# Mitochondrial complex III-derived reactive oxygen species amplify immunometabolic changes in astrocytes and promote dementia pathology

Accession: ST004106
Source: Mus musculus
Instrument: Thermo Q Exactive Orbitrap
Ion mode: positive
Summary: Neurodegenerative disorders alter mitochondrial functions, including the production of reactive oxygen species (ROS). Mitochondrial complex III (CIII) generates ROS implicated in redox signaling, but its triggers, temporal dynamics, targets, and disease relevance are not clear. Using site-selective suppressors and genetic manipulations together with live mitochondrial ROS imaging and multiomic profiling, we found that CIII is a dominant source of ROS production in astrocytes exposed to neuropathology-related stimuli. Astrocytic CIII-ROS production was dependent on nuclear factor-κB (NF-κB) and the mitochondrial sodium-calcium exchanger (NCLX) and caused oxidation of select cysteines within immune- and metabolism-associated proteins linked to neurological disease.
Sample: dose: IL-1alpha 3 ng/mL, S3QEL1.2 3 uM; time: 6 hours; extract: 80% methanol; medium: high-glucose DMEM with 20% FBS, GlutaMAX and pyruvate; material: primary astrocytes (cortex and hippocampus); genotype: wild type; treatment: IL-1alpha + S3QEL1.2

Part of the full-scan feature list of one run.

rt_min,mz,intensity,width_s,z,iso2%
16.27,259.190,5.1e4,356,-,-
16.27,257.109,5.1e4,27,-,-
16.27,393.194,4.8e4,15,-,-
16.27,117.074,4.1e4,28,-,-
16.27,87.079,4.0e4,25,-,-
16.27,471.165,3.6e4,5,-,-
16.27,992.019,3.5e4,11,-,-
16.27,170.081,3.1e4,80,-,-
16.27,168.123,3.1e4,302,-,-
16.29,469.190,9.9e4,18,-,-
16.29,157.108,9.6e4,29,-,-
16.29,514.989,6.3e4,32,-,-
16.29,228.232,4.5e4,160,-,-
16.29,81.017,3.5e4,78,-,-
16.29,235.056,3.1e4,13,-,-
16.31,70.065,1.8e5,13,-,-
16.31,512.999,6.1e4,24,-,-
16.31,253.096,5.8e4,29,-,-
16.31,992.222,5.3e4,18,-,-
16.31,437.018,4.9e4,30,-,-
16.31,317.047,3.9e4,27,-,-
16.31,295.065,3.5e4,23,-,-
16.33,493.007,5.0e4,29,-,-
16.33,155.081,4.6e4,161,-,-
16.33,122.060,4.3e4,77,-,-
16.33,763.401,3.4e4,16,-,-
16.33,131.101,3.2e4,25,-,-
16.35,175.131,2.1e5,28,-,-
16.35,453.021,4.7e4,27,-,-
16.35,339.041,4.2e4,24,-,-
16.35,415.023,4.1e4,33,-,-
16.37,88.076,9.5e4,376,-,-
16.37,175.141,7.6e4,9,-,-
16.37,175.100,6.7e4,28,-,-
16.37,902.110,6.5e4,21,-,-
16.37,118.083,4.0e4,39,-,-
16.39,329.005,3.6e4,77,-,-
16.39,185.050,3.5e4,76,-,-
16.39,475.003,3.4e4,8,-,-
16.39,180.101,3.1e4,25,-,-
16.39,165.137,3.1e4,108,-,-
16.44,116.143,4.7e4,111,-,-
16.46,826.768,5.3e4,8,-,-
16.46,160.097,3.6e4,153,-,-
16.46,184.045,3.1e4,97,-,-
16.48,118.082,5.0e4,54,-,-
16.50,130.159,2.3e5,75,-,-
16.50,100.039,3.3e4,80,-,-
16.50,224.128,3.1e4,42,-,-
16.52,229.227,5.4e4,367,-,-
16.52,203.006,4.6e4,71,-,-
16.52,357.933,3.8e4,82,-,-
16.54,79.021,4.1e5,72,-,-
16.59,300.983,5.4e4,71,-,-
16.63,204.045,8.6e4,138,-,-
16.63,138.055,7.7e4,81,-,-
16.63,360.883,3.8e4,68,-,-
16.63,416.873,3.7e4,76,-,-
16.65,382.865,3.9e4,25,-,-
16.65,827.018,3.4e4,22,-,-
16.72,901.927,4.3e4,47,-,-
16.74,161.117,4.2e4,378,-,-
16.74,278.880,3.1e4,72,-,-
16.76,309.094,5.8e4,72,-,-
16.80,195.123,3.6e4,65,-,-
16.83,130.050,2.6e5,105,-,-
16.83,158.096,4.1e4,85,-,-
16.85,464.018,1.3e5,14,-,-
16.85,665.128,5.5e4,10,-,-
16.85,276.071,4.3e4,16,-,-
16.87,304.066,1.6e5,14,1,-
16.87,366.040,1.5e5,16,1,-
16.87,360.032,1.3e5,14,1,-
16.87,286.055,3.5e4,16,-,-
16.91,210.100,4.2e4,84,-,-
16.91,902.110,3.1e4,17,-,-
17.07,263.027,7.5e4,96,-,-
17.07,379.915,3.9e4,73,-,-
17.09,458.847,6.8e4,68,-,-
17.09,355.944,6.7e4,80,-,-
17.09,126.091,3.2e4,91,-,-
17.18,313.933,6.4e4,71,-,-
17.18,380.858,6.2e4,68,-,-
17.20,222.001,8.1e4,103,-,-
17.20,460.836,6.2e4,70,-,-
17.20,394.884,4.8e4,71,-,-
17.22,118.089,1.3e5,5,-,-
17.22,118.082,5.0e4,15,-,-
17.24,240.011,6.9e4,97,-,-
17.24,414.884,4.7e4,76,-,-
17.24,438.854,3.2e4,67,-,-
17.31,227.060,4.3e5,185,1,-
17.31,88.112,1.6e5,378,-,-
17.31,243.983,7.2e4,68,-,-
17.31,158.922,7.2e4,72,-,-
17.31,337.933,5.1e4,77,-,-
17.31,434.876,3.7e4,71,-,-
17.33,240.925,1.1e5,71,-,-
17.35,456.858,8.7e4,70,-,-
17.38,220.925,1.2e5,66,-,-
17.38,331.944,8.6e4,70,-,-
17.38,351.937,6.8e4,63,-,-
17.38,440.837,3.6e4,70,-,-
17.38,427.932,3.6e4,68,-,-
17.38,902.019,3.4e4,17,-,-
17.38,322.873,3.2e4,67,-,-
17.38,452.880,3.1e4,39,-,-
17.38,216.011,3.1e4,65,-,-
17.40,183.974,1.9e5,75,-,-
17.40,432.887,8.2e4,67,-,-
17.40,377.926,6.3e4,70,-,-
17.42,206.027,4.7e4,67,-,-
17.42,284.959,3.6e4,41,-,-
17.44,198.001,6.5e4,89,-,-
17.44,118.083,3.5e4,17,-,-
17.47,412.894,8.5e4,75,-,-
17.47,104.992,4.5e4,66,-,-
17.49,262.907,2.1e5,71,-,-
17.49,234.077,1.6e5,76,-,-
17.49,300.891,1.0e5,70,-,-
17.49,454.869,8.7e4,68,-,-
17.49,339.970,4.5e4,77,-,-
17.49,311.945,3.4e4,68,-,-
17.51,275.978,1.0e5,77,-,-
17.51,374.903,5.3e4,45,-,-
17.51,353.926,3.7e4,62,-,-
17.51,478.839,3.4e4,45,-,-
17.53,136.062,4.8e5,9,-,-
17.53,164.930,2.4e5,71,-,-
17.53,298.944,8.8e4,62,-,-
17.53,264.011,5.8e4,97,-,-
17.53,261.121,4.5e4,62,-,-
